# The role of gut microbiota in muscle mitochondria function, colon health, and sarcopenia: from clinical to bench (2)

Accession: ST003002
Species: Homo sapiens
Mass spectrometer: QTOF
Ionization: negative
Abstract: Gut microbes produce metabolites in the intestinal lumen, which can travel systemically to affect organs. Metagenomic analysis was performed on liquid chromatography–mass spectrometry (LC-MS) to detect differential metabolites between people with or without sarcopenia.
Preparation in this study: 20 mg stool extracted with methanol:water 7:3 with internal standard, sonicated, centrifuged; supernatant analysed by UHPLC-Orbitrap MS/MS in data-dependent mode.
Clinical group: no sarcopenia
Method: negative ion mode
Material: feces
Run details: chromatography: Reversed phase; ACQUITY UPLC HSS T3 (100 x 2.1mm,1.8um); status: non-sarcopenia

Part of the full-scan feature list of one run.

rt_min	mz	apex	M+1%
0.68	249.978	4.4e3	-
0.68	425.039	3.2e3	35
0.68	189.957	2.4e3	-
0.68	286.002	1.8e3	25
0.68	368.005	1.6e3	-
0.69	507.042	5.6e3	36
0.69	143.991	3.9e3	-
0.69	589.045	2.5e3	-
0.69	145.098	1.9e3	-
0.69	61.989	1.7e3	-
0.69	450.008	1.4e3	-
0.70	447.034	1.7e4	18
0.70	305.023	6.2e3	9
0.70	223.020	4.6e3	-
0.70	387.025	4.3e3	11
0.70	529.036	2.7e3	27
0.70	605.019	1.9e3	49
0.70	469.028	1.5e3	-
0.70	485.002	1.4e3	-
0.70	687.022	1.4e3	38
0.71	141.017	7.7e4	3
0.71	365.031	1.9e4	17
0.71	463.008	9.3e3	18
0.71	59.015	9.0e3	-
0.71	157.035	3.5e3	17
0.71	299.004	3.2e3	16
0.71	545.011	2.7e3	25
0.71	523.017	2.6e3	40
0.71	402.999	2.3e3	-
0.71	320.996	2.0e3	-
0.71	156.991	1.7e3	-
0.71	627.013	1.5e3	-
0.72	96.960	4.8e4	-
0.72	283.028	3.2e4	15
0.72	381.006	5.1e3	-
0.72	178.951	4.1e3	16
0.72	200.945	4.0e3	-
0.72	260.954	2.4e3	-
0.72	298.922	1.5e3	-
0.72	98.957	1.4e3	-
0.73	116.972	5.8e3	-
0.73	317.055	2.2e3	-
0.73	118.969	2.1e3	-
0.74	78.960	6.4e3	-
0.74	193.035	2.6e3	-
0.74	132.030	1.6e3	-
0.74	110.985	1.4e3	-
0.74	119.947	1.3e3	-
0.75	176.981	1.2e4	14
0.75	92.929	8.7e3	-
0.75	215.033	6.6e3	7
0.75	152.937	6.5e3	-
0.75	94.926	5.9e3	-
0.75	154.934	5.8e3	-
0.75	318.992	4.4e3	27
0.75	294.948	3.4e3	-
0.75	377.084	2.8e3	-
0.75	296.945	2.6e3	-
0.75	192.958	2.6e3	-
0.75	346.011	2.4e3	-
0.75	155.002	2.2e3	-
0.76	343.037	3.6e4	31
0.76	124.007	7.9e3	-
0.76	359.014	5.3e3	17
0.76	301.026	3.6e3	33
0.76	372.063	2.1e3	-
0.76	258.984	1.5e3	-
0.77	201.026	1.2e5	12
0.77	230.052	3.1e3	21
0.77	441.017	2.0e3	30
0.77	312.054	1.3e3	-
0.77	283.028	2.8e4	16
0.77	217.003	1.6e4	5
0.77	447.034	8.8e3	-
0.77	381.006	5.9e3	19
0.77	299.004	5.0e3	-
0.77	545.011	2.0e3	-
0.77	273.059	1.4e3	-
0.78	141.017	7.1e4	3
0.78	463.008	8.2e3	18
0.78	305.022	4.6e3	-
0.78	223.020	4.0e3	-
0.78	156.991	4.0e3	-
0.78	478.983	2.9e3	-
0.78	387.025	2.8e3	-
0.78	402.999	2.6e3	-
0.78	170.044	2.0e3	-
0.78	320.996	1.8e3	-
0.78	485.001	1.5e3	-
0.78	560.986	1.4e3	-
0.78	396.981	1.4e3	-
0.79	59.015	1.3e4	-
0.79	422.089	1.7e3	-
0.79	184.059	1.4e3	-
0.79	438.062	1.3e3	-
0.80	263.097	4.2e4	10
0.80	198.075	1.4e4	7
0.80	147.068	9.1e3	-
0.80	233.086	5.9e3	-
0.80	258.083	5.0e3	22
